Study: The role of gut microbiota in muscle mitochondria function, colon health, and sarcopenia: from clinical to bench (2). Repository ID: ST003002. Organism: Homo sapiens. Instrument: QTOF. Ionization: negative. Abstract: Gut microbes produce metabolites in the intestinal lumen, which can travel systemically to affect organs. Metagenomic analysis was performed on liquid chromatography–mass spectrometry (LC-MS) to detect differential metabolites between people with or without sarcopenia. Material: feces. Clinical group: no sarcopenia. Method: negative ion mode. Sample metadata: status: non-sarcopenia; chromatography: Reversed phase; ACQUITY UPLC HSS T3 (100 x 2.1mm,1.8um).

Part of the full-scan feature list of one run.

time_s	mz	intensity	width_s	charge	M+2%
49	138.056	9.4e2	4	-	-
49	570.202	9.2e2	3	-	-
49	321.082	8.0e2	6	-	-
49	480.145	7.4e2	2	-	-
49	577.234	6.6e2	2	-	-
49	372.025	6.5e2	6	-	-
49	136.040	5.2e2	3	-	-
49	122.061	4.4e2	2	-	-
49	484.165	3.5e2	2	-	-
49	267.099	3.2e2	3	-	-
50	506.198	1.3e3	2	-	-
50	316.064	1.2e3	2	-	-
50	142.051	1.1e3	13	-	-
50	450.161	5.3e2	4	-	-
50	164.986	5.2e2	2	-	-
50	396.149	4.4e2	3	-	-
50	165.040	4.2e2	2	-	-
50	229.082	4.1e2	3	-	-
50	245.114	1.1e3	3	-	-
50	145.014	1.0e3	4	-	-
50	231.098	1.0e3	3	-	-
50	522.145	7.9e2	3	-	-
50	212.057	7.9e2	4	-	-
50	454.157	7.0e2	4	-	-
50	403.136	6.8e2	2	-	-
50	209.066	6.8e2	5	-	-
50	240.052	6.3e2	2	-	-
50	112.041	6.2e2	4	-	-
50	234.062	6.2e2	3	-	-
50	194.996	6.0e2	8	-	-
50	466.156	5.7e2	3	-	-
50	394.134	4.9e2	2	-	-
50	344.086	4.8e2	3	-	-
50	155.035	4.6e2	3	-	-
50	468.171	4.5e2	4	-	-
50	93.046	4.4e2	2	-	-
50	332.106	4.4e2	5	-	-
50	256.059	4.3e2	6	-	-
50	433.148	4.3e2	3	-	-
50	390.112	4.3e2	3	-	-
50	369.065	4.1e2	3	-	-
50	247.091	4.0e2	3	-	-
50	240.019	3.9e2	10	-	-
50	243.018	3.9e2	3	-	-
50	96.046	3.5e2	3	-	-
51	190.072	1.3e3	4	-	-
51	205.036	1.3e3	4	-	-
51	175.025	1.2e3	3	-	-
51	131.035	1.2e3	4	-	-
51	288.073	1.2e3	3	-	-
51	110.025	1.1e3	3	-	-
51	239.067	1.1e3	2	-	-
51	207.051	1.1e3	2	-	-
51	435.161	1.1e3	3	-	-
51	333.094	1.1e3	3	-	-
51	233.069	9.9e2	2	-	-
51	229.119	9.8e2	2	-	-
51	218.067	9.8e2	12	-	-
51	163.025	9.8e2	3	-	-
51	439.156	9.3e2	2	-	-
51	269.069	9.2e2	2	-	-
51	275.083	9.1e2	5	-	-
51	319.067	8.8e2	3	-	-
51	444.135	8.4e2	2	-	-
51	220.082	8.3e2	5	-	-
51	329.064	8.3e2	2	-	-
51	252.061	8.0e2	2	-	-
51	323.098	7.6e2	4	-	-
51	243.062	7.6e2	4	-	-
51	263.077	7.5e2	3	-	-
51	226.036	7.5e2	3	-	-
51	281.087	7.2e2	3	-	-
51	97.030	6.7e2	3	-	-
51	114.020	6.4e2	3	-	-
51	458.116	6.2e2	3	-	-
51	309.083	6.2e2	4	-	-
51	267.071	6.2e2	3	-	-
51	110.959	6.1e2	2	-	-
51	337.075	6.0e2	4	-	-
51	246.062	6.0e2	3	-	-
51	378.150	5.9e2	2	-	-
51	254.067	5.9e2	2	-	-
51	317.099	5.8e2	5	-	-
51	277.057	5.7e2	3	-	-
51	191.021	5.6e2	4	-	-
51	374.108	5.6e2	3	-	-
51	617.192	5.1e2	2	-	-
51	216.089	5.0e2	3	-	-
51	249.061	5.0e2	2	-	-
51	182.046	4.7e2	5	-	-
51	393.150	4.7e2	2	-	-
51	279.071	4.6e2	3	-	-
51	223.046	4.5e2	3	-	-
51	319.113	4.5e2	4	-	-
51	111.046	4.4e2	3	-	-
51	436.154	4.4e2	4	-	-
51	331.076	4.3e2	3	-	-
51	308.098	4.0e2	4	-	-
51	331.114	3.8e2	2	-	-
51	264.073	3.8e2	2	-	-
